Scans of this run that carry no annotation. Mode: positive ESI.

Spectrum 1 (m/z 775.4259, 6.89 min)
307.233 1
333.202 2
437.196 2
465.208 5
466.213 3
551.285 5
552.290 1
677.356 2
773.405 4
773.475 1
775.423 100

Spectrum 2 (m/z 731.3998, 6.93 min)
105.070 1
189.127 1
207.139 2
275.200 3
281.177 7
365.180 2
437.179 5
465.209 3
466.216 1
475.308 3
507.254 4
535.292 1
619.361 2
731.398 100

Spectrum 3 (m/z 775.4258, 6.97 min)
133.102 2
145.105 2
275.197 2
281.175 2
291.197 3
321.212 2
365.225 2
465.208 8
466.209 2
551.285 5
595.402 2
772.397 3
773.409 4
775.426 100

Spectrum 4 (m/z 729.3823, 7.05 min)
223.134 2
307.228 2
315.187 2
437.178 5
465.207 5
505.242 5
506.245 4
533.264 2
604.536 2
729.384 100

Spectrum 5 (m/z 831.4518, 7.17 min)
291.197 2
349.240 1
521.238 3
522.234 1
523.256 4
549.264 3
551.286 1
773.421 2
828.392 1
828.425 2
829.431 9
831.450 100

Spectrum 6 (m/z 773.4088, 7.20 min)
145.099 1
217.158 1
259.208 1
275.202 2
291.188 1
331.186 1
349.236 1
395.195 1
465.208 11
466.215 2
549.270 4
550.272 1
611.393 1
773.409 100

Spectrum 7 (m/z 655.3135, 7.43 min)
229.144 2
307.230 2
337.102 3
338.110 2
595.296 18
596.252 4
596.298 8
627.278 2
627.334 2
655.312 100

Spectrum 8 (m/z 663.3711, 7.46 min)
121.102 4
165.128 3
229.146 3
304.266 3
307.225 5
335.258 4
413.180 7
414.183 3
491.263 16
492.261 3
517.390 10
535.397 5
622.031 7
663.375 100

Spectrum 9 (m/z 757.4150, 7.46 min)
275.201 2
304.265 7
305.270 2
307.225 2
335.263 2
349.165 2
365.164 2
465.208 7
533.274 5
534.274 2
595.402 4
757.414 100

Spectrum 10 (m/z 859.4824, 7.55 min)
259.155 1
331.187 1
333.209 1
335.259 3
515.374 2
547.251 1
549.265 5
550.265 1
551.279 4
552.288 4
855.450 3
856.457 7
857.461 8
859.482 100

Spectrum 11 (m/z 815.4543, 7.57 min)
273.181 2
321.136 1
365.235 2
407.207 1
407.709 1
507.261 3
521.241 4
535.282 2
549.264 1
559.360 1
629.556 1
673.396 2
813.439 9
815.454 100

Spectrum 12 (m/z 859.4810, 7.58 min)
275.203 1
331.181 1
507.245 1
549.270 5
550.272 2
551.281 5
552.287 2
856.379 1
856.453 3
857.457 7
859.482 100

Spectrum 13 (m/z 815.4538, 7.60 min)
95.086 1
275.194 1
291.198 1
365.229 1
407.210 1
507.261 2
521.239 4
522.235 1
535.288 4
549.266 1
629.549 1
673.394 3
813.440 15
815.457 100

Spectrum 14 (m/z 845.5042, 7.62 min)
260.210 1
275.201 1
333.200 1
334.212 1
349.240 1
367.182 1
535.284 4
536.293 1
551.280 3
552.286 2
842.465 1
843.485 10
845.503 100

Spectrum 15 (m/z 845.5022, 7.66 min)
135.118 1
149.098 1
259.207 1
275.200 1
431.238 1
533.276 1
535.287 3
536.288 2
551.279 3
552.282 1
776.430 1
843.485 15
845.503 100

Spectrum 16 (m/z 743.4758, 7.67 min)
97.029 3
147.116 4
159.117 3
161.132 4
483.348 3
489.374 5
490.376 3
507.375 3
513.361 2
563.415 7
581.422 100
582.426 42
583.427 11
743.473 17

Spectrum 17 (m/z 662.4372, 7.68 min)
149.128 4
228.197 23
259.191 24
260.191 5
277.217 7
306.280 100
307.234 8
307.283 17
308.290 4
337.271 9
535.395 12
622.026 6

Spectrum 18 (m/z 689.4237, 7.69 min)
145.104 25
267.163 24
337.106 23
435.322 26
439.197 51
491.265 100
527.374 98
528.376 28

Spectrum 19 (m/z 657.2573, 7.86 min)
469.194 6
496.174 7
569.240 33
570.243 18
571.239 10
597.235 100
598.238 57
599.239 26
600.228 8
629.262 8
630.264 8
654.304 11
655.310 10
657.259 36

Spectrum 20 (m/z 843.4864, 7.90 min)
291.195 1
333.239 1
335.261 1
421.228 1
421.734 1
533.265 1
535.289 7
536.291 2
549.265 4
550.269 1
551.286 1
649.327 1
841.472 7
843.489 100

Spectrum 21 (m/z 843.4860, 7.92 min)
331.190 2
335.259 2
535.292 5
549.257 6
715.407 2
839.571 2
840.472 2
840.574 3
841.466 13
843.489 100

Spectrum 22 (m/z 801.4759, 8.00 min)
121.102 1
307.226 2
333.204 6
334.213 1
469.284 1
491.260 11
492.265 3
551.282 3
552.284 2
639.410 1
797.460 1
798.459 2
799.465 6
801.477 100

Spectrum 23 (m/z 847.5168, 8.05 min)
313.272 3
379.246 3
491.260 5
492.268 4
597.322 4
843.497 12
844.495 22
845.412 3
845.503 45
847.521 100

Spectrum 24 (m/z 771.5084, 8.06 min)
133.100 3
147.117 4
304.263 4
306.278 5
517.404 6
518.407 4
535.418 3
591.443 8
592.436 5
609.452 100
610.454 45
611.459 10
768.493 3
771.509 27

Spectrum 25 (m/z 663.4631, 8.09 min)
149.131 1
167.147 1
195.138 1
259.190 8
306.282 2
307.232 1
308.296 31
309.297 4
519.406 1
622.025 3
663.465 100

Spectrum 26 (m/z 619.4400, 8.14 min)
289.943 6
331.953 9
351.961 7
373.965 5
393.972 14
413.978 12
415.971 11
455.989 15
475.993 19
477.990 29
540.006 100
541.010 8
558.017 28
619.441 98

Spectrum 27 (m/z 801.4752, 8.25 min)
275.206 1
307.229 1
308.235 1
333.203 3
335.267 1
409.222 1
469.280 1
491.261 9
492.267 2
493.269 1
551.283 4
552.286 1
799.472 2
801.476 100

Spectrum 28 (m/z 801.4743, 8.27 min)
109.102 1
291.194 1
307.227 1
333.203 3
334.210 1
335.265 1
469.264 1
491.263 11
492.263 2
551.280 4
552.286 1
639.418 1
799.473 2
801.476 100

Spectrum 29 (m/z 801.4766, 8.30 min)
275.199 1
287.118 1
307.228 1
333.205 3
469.280 1
491.262 12
492.266 3
493.269 1
551.284 4
552.287 1
703.388 1
799.463 2
801.477 100

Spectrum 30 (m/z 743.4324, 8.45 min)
195.004 1
261.218 1
335.259 1
380.711 1
465.209 7
466.213 1
497.308 1
519.294 8
520.296 3
521.307 1
581.383 1
582.388 1
743.434 100

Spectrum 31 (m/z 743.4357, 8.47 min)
135.120 1
161.135 1
195.002 1
299.118 1
335.260 2
465.208 6
466.213 3
519.292 9
520.300 3
581.414 1
743.435 100

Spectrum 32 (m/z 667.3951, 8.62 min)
148.998 40
149.130 4
389.167 6
437.199 4
465.237 7
466.240 4
519.406 14
520.403 5
541.386 100
542.392 32
543.389 9
559.400 6
622.025 6
667.397 77

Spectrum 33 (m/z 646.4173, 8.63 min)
93.070 4
95.085 4
121.102 8
135.116 6
149.133 19
167.144 8
183.041 8
241.179 11
259.192 5
261.222 6
335.257 11
519.405 100
520.409 35
521.413 7

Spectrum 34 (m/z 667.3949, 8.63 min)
148.997 47
150.001 4
389.170 9
407.185 4
465.237 6
519.412 12
520.405 4
521.413 4
541.388 100
542.389 30
543.393 6
622.025 8
637.265 3
667.398 62

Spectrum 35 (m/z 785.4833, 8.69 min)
184.073 5
275.197 3
317.205 2
321.169 3
335.259 6
491.263 10
492.262 3
535.289 6
559.399 17
560.400 6
561.405 2
783.462 2
785.481 100

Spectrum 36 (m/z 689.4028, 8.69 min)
107.087 4
119.087 4
145.100 4
147.115 6
207.139 7
237.225 9
238.224 5
259.186 7
281.176 4
311.256 4
497.420 4
517.389 100
518.395 47
519.390 12

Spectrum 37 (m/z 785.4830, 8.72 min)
149.131 1
177.130 1
184.073 2
269.174 1
275.204 1
335.258 6
491.264 13
492.268 3
529.388 4
535.291 3
536.296 1
559.391 2
609.450 1
785.481 100

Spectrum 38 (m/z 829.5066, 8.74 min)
135.117 1
275.201 3
313.274 3
333.199 3
334.210 1
349.239 2
350.244 1
519.293 10
520.295 2
521.299 2
551.284 5
587.475 1
773.481 1
829.508 100

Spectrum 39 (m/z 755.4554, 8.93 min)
137.061 34
203.185 7
231.179 9
249.187 21
277.182 93
278.184 22
295.192 14
335.260 12
351.215 7
611.433 100
612.438 44
613.440 10
629.446 11
631.563 6

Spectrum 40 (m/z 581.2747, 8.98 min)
463.251 4
491.246 4
509.292 5
517.221 3
553.278 17
554.280 5
563.268 13
564.262 6
579.352 5
581.275 100

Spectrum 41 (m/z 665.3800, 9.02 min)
148.998 43
308.296 6
387.160 10
465.237 6
517.394 14
539.370 100
540.375 40
541.380 14
543.401 5
557.374 9
622.038 9
665.377 54

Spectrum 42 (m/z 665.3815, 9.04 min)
148.998 36
183.047 6
465.230 6
491.376 5
517.384 8
519.398 6
539.372 100
540.373 22
541.385 33
542.396 11
543.406 9
557.387 6
558.382 5
665.378 64

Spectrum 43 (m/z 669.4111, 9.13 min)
95.087 5
148.998 48
389.168 6
467.250 6
521.422 14
522.426 5
523.431 9
541.392 17
542.392 5
543.401 100
544.406 35
545.415 6
667.401 8
669.409 72

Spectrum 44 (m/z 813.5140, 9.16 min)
184.072 8
519.289 8
520.291 2
535.289 5
536.298 2
629.545 8
630.558 2
631.565 5
657.259 1
811.509 2
813.512 100

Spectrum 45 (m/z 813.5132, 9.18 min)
184.074 20
335.260 4
519.293 11
520.298 5
535.284 7
629.552 20
630.557 8
631.566 7
632.566 3
634.266 7
635.287 4
811.510 3
813.513 100

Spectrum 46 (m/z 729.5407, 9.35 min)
95.081 5
109.104 5
183.042 10
263.236 7
267.262 5
337.270 8
341.311 8
601.529 13
602.521 6
603.536 100
604.539 39
605.538 6
669.326 7

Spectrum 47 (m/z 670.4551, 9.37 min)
147.115 6
148.998 6
183.042 7
239.239 6
543.356 5
543.404 8
544.401 7
549.491 6
575.504 15
667.400 16
668.408 8
670.455 100

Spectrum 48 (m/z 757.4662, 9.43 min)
137.061 22
231.176 14
249.187 19
277.182 100
278.183 19
295.193 9
337.274 19
530.399 13
613.448 92
614.447 48
615.456 11
631.456 9
631.561 9
755.459 8

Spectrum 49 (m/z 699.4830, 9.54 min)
148.997 52
551.509 12
571.475 17
572.481 8
573.489 20
574.488 8
575.501 41
576.502 8
577.515 12
599.505 10
608.258 10
650.268 20
697.475 11
699.477 100

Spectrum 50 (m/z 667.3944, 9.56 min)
148.999 47
167.009 8
333.210 5
387.149 10
467.253 9
519.409 12
541.388 98
542.393 43
543.399 25
544.407 7
559.395 11
664.436 7
665.334 21
667.394 100

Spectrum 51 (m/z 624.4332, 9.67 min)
393.971 2
475.994 2
477.991 4
497.420 6
540.006 11
558.017 4
621.307 2
622.029 100

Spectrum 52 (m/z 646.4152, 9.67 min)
95.084 5
148.997 36
263.237 5
337.102 8
389.173 9
497.420 15
498.431 8
517.384 10
519.403 100
520.405 32
521.416 12
643.290 7
644.298 5
646.416 18

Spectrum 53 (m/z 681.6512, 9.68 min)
100.114 6
337.104 7
364.361 23
365.136 12
365.363 9
381.385 100
382.390 27
552.513 16
645.540 6
645.631 97
646.630 48
647.641 14
663.643 9
681.651 7

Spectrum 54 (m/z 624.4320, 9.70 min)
461.234 2
561.288 22
562.290 10
593.278 4
621.309 100
622.029 14
622.312 60

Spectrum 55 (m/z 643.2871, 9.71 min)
148.999 4
389.173 1
497.424 1
517.392 2
518.397 1
519.406 12
520.410 3
521.420 1
537.412 1
539.237 2
640.411 7
640.913 5
641.415 3
643.291 100

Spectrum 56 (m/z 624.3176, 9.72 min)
461.234 2
533.257 2
561.288 28
562.291 12
563.294 3
593.278 5
621.309 100
622.027 3
622.312 62

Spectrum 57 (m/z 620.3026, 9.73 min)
459.219 4
460.227 6
461.234 7
473.235 3
505.225 3
533.257 6
561.288 100
562.291 35
563.294 6
575.267 4
589.282 4
592.268 3
593.279 15
594.282 5

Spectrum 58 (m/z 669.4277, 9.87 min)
148.998 21
523.434 6
540.372 7
541.388 11
543.408 11
545.424 15
573.479 7
575.504 8
593.277 16
622.027 7
646.436 6
667.312 24
667.400 38
669.425 100

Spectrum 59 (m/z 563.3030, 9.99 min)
282.280 13
310.310 10
447.220 5
461.227 4
535.271 7
535.308 11
536.279 4
561.318 8
563.305 100

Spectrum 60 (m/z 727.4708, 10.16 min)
95.085 7
148.998 23
183.042 8
337.274 7
599.502 15
600.504 7
601.517 6
602.523 7
603.537 77
604.539 28
605.543 7
724.500 6
725.513 9
727.471 100

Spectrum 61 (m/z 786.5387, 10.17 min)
184.073 18
249.185 4
277.183 9
278.186 3
335.258 4
337.163 3
389.251 3
603.535 7
604.541 3
611.435 10
612.430 5
657.469 4
679.464 3
786.537 100

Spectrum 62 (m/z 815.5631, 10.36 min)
175.138 2
184.075 15
244.168 3
337.105 9
447.294 2
629.550 7
631.560 5
632.575 2
679.461 2
687.624 3
688.627 2
737.500 2
813.533 3
815.558 100

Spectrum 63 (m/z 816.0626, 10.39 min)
184.074 25
337.100 4
389.254 4
447.293 3
505.332 3
629.557 4
630.560 2
631.564 6
632.566 3
687.625 2
812.546 3
813.531 3
814.552 20
816.063 100

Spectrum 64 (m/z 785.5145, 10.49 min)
87.042 2
184.074 5
195.001 2
277.179 3
337.101 2
337.168 5
475.292 4
533.328 2
591.368 2
603.527 6
611.481 2
763.019 2
783.544 2
785.515 100

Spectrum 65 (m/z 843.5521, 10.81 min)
87.045 3
157.122 2
417.257 1
418.245 2
475.290 3
533.319 1
591.370 3
592.374 2
649.420 2
707.456 2
820.543 2
821.052 3
841.582 2
843.555 100

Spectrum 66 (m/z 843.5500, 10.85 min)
200.120 3
475.298 3
476.290 4
533.337 3
765.503 4
821.063 4
843.551 100

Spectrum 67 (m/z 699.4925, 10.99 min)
148.998 91
183.042 11
239.238 18
443.255 11
551.509 22
571.472 34
573.484 48
574.495 25
575.504 100
576.508 35
577.522 24
697.417 10
697.478 29
699.492 53

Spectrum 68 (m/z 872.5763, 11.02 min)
183.033 2
417.240 3
533.330 4
591.373 2
649.409 4
870.096 2
870.590 3
872.576 100

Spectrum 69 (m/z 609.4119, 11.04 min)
607.524 6
609.410 100

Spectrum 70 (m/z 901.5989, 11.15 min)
203.129 2
229.145 2
258.160 1
359.206 2
417.246 2
475.293 3
533.330 3
591.369 2
649.405 2
650.413 2
707.450 2
765.506 2
823.537 2
901.598 100

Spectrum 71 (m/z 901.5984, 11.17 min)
87.044 2
157.120 2
200.114 2
359.202 2
417.243 2
533.329 3
591.376 3
649.416 3
765.512 2
815.042 2
823.540 2
879.095 2
899.624 2
901.599 100

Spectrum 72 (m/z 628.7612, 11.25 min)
447.291 7
625.387 5
628.759 100

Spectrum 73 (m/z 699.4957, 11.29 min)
148.998 100
183.042 14
239.239 11
313.275 9
443.254 11
551.504 25
571.472 20
573.484 55
574.493 23
575.502 78
576.510 27
577.514 20
697.482 28
699.489 51

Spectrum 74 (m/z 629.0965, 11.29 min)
447.290 4
629.093 100

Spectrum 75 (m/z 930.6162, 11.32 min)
417.248 3
533.331 2
591.367 3
649.414 3
707.453 3
766.494 2
823.538 2
882.590 3
930.616 100

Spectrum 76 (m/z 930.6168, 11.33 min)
87.044 4
175.139 2
200.122 2
417.240 2
475.289 5
533.339 2
591.365 2
592.378 2
649.417 3
707.443 3
765.498 3
882.595 2
928.633 3
930.621 100

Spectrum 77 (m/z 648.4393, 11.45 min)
337.102 23
447.300 4
648.439 100

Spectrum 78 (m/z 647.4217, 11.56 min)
337.107 20
632.097 6
632.421 4
647.422 100

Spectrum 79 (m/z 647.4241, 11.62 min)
337.106 43
417.245 9
632.082 11
647.421 100

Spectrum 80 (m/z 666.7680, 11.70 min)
651.763 9
652.433 5
666.774 100

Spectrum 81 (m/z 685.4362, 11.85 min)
685.281 1
685.436 100

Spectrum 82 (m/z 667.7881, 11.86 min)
440.206 3
447.291 3
496.272 15
497.273 5
531.152 4
552.326 5
553.335 5
608.399 4
667.786 100

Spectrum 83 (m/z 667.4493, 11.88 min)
337.105 6
495.260 4
496.275 6
552.336 8
608.392 5
664.462 4
667.453 100

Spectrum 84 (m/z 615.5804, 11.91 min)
612.391 3
615.580 100

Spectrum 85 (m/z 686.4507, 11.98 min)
423.264 3
539.350 3
597.386 3
670.786 4
671.105 6
671.451 4
671.781 3
683.399 3
686.453 100

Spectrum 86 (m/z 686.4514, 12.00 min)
87.046 3
559.510 3
670.776 4
671.457 3
683.474 3
684.452 2
686.452 100

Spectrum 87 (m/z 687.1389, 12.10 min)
409.271 3
563.379 3
671.453 4
685.436 27
687.136 100

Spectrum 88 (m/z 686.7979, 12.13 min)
438.283 4
447.301 6
686.801 100

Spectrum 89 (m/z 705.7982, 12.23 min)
423.263 5
577.517 5
690.132 7
690.466 6
690.801 8
691.144 4
705.796 100

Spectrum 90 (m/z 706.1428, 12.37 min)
576.516 5
706.145 100

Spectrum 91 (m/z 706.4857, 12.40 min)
705.462 11
705.798 14
706.148 62
706.480 100
706.818 50

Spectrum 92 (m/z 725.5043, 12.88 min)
148.998 72
466.240 7
467.263 9
576.510 6
577.517 14
578.528 9
597.487 29
598.492 6
599.498 17
601.524 6
685.435 10
722.483 24
723.491 28
725.500 100

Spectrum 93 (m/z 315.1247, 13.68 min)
84.961 6
105.034 31
149.060 100
150.061 10
174.901 6
192.910 5
210.918 9
248.900 7

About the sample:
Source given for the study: food metagenome
MS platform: maXis
Sample: method: C18 reverse phase UHPLC, ESI positive, Bruker maXis impact HD; setting: solid material, frozen; material: Watercress_raw; food category: food_source_plant; extract: ethanol-water (19:1)
Title: GFOP - Food - Beverage - Data set 1
